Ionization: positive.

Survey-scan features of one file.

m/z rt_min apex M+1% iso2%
745.375 2.58 1.3e1 - -
344.086 2.60 3.7e1 - -
128.954 2.60 3.0e1 - -
130.970 2.61 2.8e1 - -
112.965 2.61 1.0e1 - -
317.186 2.63 2.9e1 - -
142.968 2.63 9.1e0 - -
186.963 2.64 1.7e1 - -
157.134 2.64 9.0e0 - -
249.128 2.65 2.3e1 - -
233.091 2.66 1.2e1 - -
195.125 2.66 4.4e1 - -
261.049 2.66 2.4e1 - -
123.047 2.66 1.2e1 - -
110.018 2.67 9.1e0 - -
242.106 2.70 1.5e1 - -
186.964 2.70 1.1e1 - -
102.015 2.70 7.1e0 - -
404.147 2.71 5.0e1 - -
158.963 2.71 3.9e1 - -
422.164 2.71 2.1e1 - -
494.230 2.71 1.9e1 - -
114.976 2.71 7.1e0 - -
404.154 2.71 5.1e1 - -
173.134 2.71 2.3e1 - -
185.993 2.71 7.2e0 - -
102.093 2.72 2.2e1 - -
282.154 2.74 9.1e0 - -
111.020 2.76 1.8e1 - -
112.957 2.76 7.0e0 - -
182.973 2.78 1.0e1 - -
128.952 2.79 2.5e1 - -
158.085 2.79 1.1e1 - -
142.970 2.79 7.7e0 - -
120.082 2.79 6.6e0 - -
158.008 2.82 1.7e1 - -
110.020 2.82 9.0e0 - -
114.966 2.82 8.1e0 - -
159.035 2.83 1.3e1 - -
375.224 2.83 8.1e0 - -
112.022 2.83 7.1e0 - -
155.004 2.85 2.6e1 - -
111.018 2.85 1.4e1 - -
159.968 2.85 9.1e0 - -
132.101 2.86 2.4e1 - -
189.128 2.87 3.8e1 - -
102.093 2.87 2.5e1 - -
130.966 2.88 3.4e1 - -
112.961 2.88 7.1e0 - -
155.000 2.89 2.4e1 - -
100.516 2.89 6.3e0 - -
102.013 2.90 8.1e0 - -
314.189 2.92 1.9e1 - -
149.947 2.92 7.1e0 - -
158.007 2.93 1.4e1 - -
135.101 2.93 4.8e1 - -
130.970 2.94 3.8e1 - -
186.960 2.94 1.6e1 - -
185.992 2.94 9.2e0 - -
451.113 2.96 7.1e0 - -
100.510 2.96 6.1e0 - -
112.966 2.99 7.1e0 - -
145.933 3.02 8.2e0 - -
261.132 3.03 1.9e1 - -
128.956 3.04 3.2e1 - -
302.215 3.04 3.3e1 - -
155.001 3.04 2.6e1 - -
247.133 3.04 8.1e0 - -
145.961 3.05 7.9e0 - -
111.022 3.08 2.5e1 - -
100.508 3.08 8.8e0 - -
151.040 3.09 9.1e0 - -
158.965 3.10 5.2e1 - -
157.090 3.12 1.9e1 - -
102.091 3.14 2.0e1 - -
115.967 3.15 1.1e1 - -
182.981 3.16 1.8e1 - -
110.020 3.16 1.4e1 - -
146.059 3.19 3.5e1 - -
186.964 3.20 2.0e1 - -
112.017 3.20 1.4e1 - -
295.170 3.22 2.7e1 - -
599.178 3.24 1.5e1 - -
186.963 3.27 2.2e1 - -
111.019 3.27 2.1e1 - -
743.201 3.27 2.1e1 - -
158.008 3.30 1.8e1 - -
513.059 3.31 2.3e1 - -
259.115 3.31 1.8e1 - -
114.978 3.31 8.1e0 - -
142.964 3.31 8.1e0 - -
110.018 3.31 1.2e1 - -
170.062 3.32 1.2e1 - -
115.969 3.32 1.0e1 - -
169.986 3.32 7.1e0 - -
130.968 3.33 3.0e1 - -
155.007 3.33 2.3e1 - -
145.929 3.33 7.2e0 - -
227.169 3.35 3.0e1 - -
111.023 3.35 2.0e1 - -
128.952 3.36 2.6e1 - -
916.224 3.36 1.3e1 - -
110.023 3.36 1.1e1 - -
190.052 3.38 2.7e1 - -
102.095 3.38 2.1e1 - -
570.926 3.38 1.6e1 - -
378.085 3.38 7.1e0 - -
112.015 3.38 7.1e0 - -
551.928 3.39 4.1e1 70 -
599.180 3.39 2.9e1 - -
114.078 3.41 7.2e0 - -
155.002 3.42 3.2e1 - -
130.966 3.42 2.1e1 - -
111.986 3.42 1.2e1 - -
186.963 3.42 2.4e1 - -
114.969 3.45 1.0e1 - -
112.023 3.45 8.1e0 - -
693.078 3.46 1.6e1 - -
463.183 3.46 1.3e1 - -
259.115 3.49 3.8e1 - -
473.276 3.49 1.7e1 - -
114.972 3.49 1.5e1 - -
100.508 3.51 9.1e0 - -
128.955 3.53 3.1e1 - -
114.075 3.53 9.1e0 - -
111.988 3.53 6.2e0 - -
111.020 3.53 2.5e1 - -
594.810 3.54 2.9e1 - -
556.266 3.54 1.5e1 - -
117.095 3.55 3.4e1 - -
279.143 3.55 2.5e1 - -
670.318 3.55 8.1e0 - -
186.958 3.56 2.4e1 - -
111.976 3.57 1.1e1 - -
667.326 3.57 1.1e1 - -
345.214 3.58 6.1e0 - -
461.117 3.59 7.1e0 - -
634.070 3.59 4.4e1 - -
564.158 3.59 2.4e1 - -
339.552 3.59 8.1e0 - -
603.138 3.60 4.2e1 - -
724.071 3.60 2.0e1 - -
667.550 3.60 8.1e0 - -
597.154 3.61 2.8e1 - -
693.084 3.62 2.7e1 - -
295.172 3.64 3.4e1 - -
102.092 3.65 2.2e1 - -
130.017 3.66 7.1e0 - -
259.117 3.66 6.5e0 - -
191.148 3.67 3.2e1 - -
185.990 3.67 1.2e1 - -
159.969 3.67 9.1e0 - -
158.963 3.68 5.1e1 - -
147.045 3.69 3.6e1 - -
616.257 3.70 2.1e1 - -
263.147 3.70 1.7e1 - -
100.509 3.71 9.1e0 - -
115.965 3.73 1.4e1 - -
606.322 3.73 1.3e1 - -
110.021 3.73 9.1e0 - -
112.017 3.74 1.9e1 - -
128.954 3.77 3.4e1 - -
452.172 3.77 3.4e1 - -
130.010 3.77 6.3e0 - -
451.130 3.78 2.8e1 - -
667.344 3.78 9.1e0 - -
607.612 3.80 4.3e1 - -
338.552 3.80 2.6e1 - -
609.604 3.80 2.4e1 - -
318.041 3.80 2.2e1 - -
924.648 3.80 1.0e1 - -
556.127 3.80 7.4e0 - -
681.090 3.81 4.3e1 - -
473.261 3.82 1.4e1 - -
393.207 3.83 1.3e1 - -
407.171 3.84 3.5e1 - -
128.951 3.84 2.8e1 - -
635.075 3.85 5.2e1 - -
1215.220 3.85 4.3e1 - -
603.129 3.85 3.9e1 - -
608.620 3.85 3.6e1 - -
614.159 3.85 2.6e1 - -
158.005 3.85 1.6e1 - -
724.073 3.85 1.5e1 - -
634.569 3.85 1.5e1 - -
114.076 3.86 8.7e0 - -
601.101 3.86 2.2e1 - -
102.021 3.86 8.1e0 - -
1709.455 3.87 3.1e1 - -
263.145 3.88 8.1e0 - -
619.574 3.88 7.1e0 - -
593.118 3.89 2.4e1 - -
169.055 3.90 2.4e1 - -
545.043 3.92 3.2e1 - -
1885.391 3.92 2.0e1 - -
333.552 3.92 1.1e1 - -
710.094 3.93 1.3e1 - -
436.183 3.95 1.8e1 - -
155.004 3.96 3.3e1 - -
641.285 3.96 3.1e1 - -
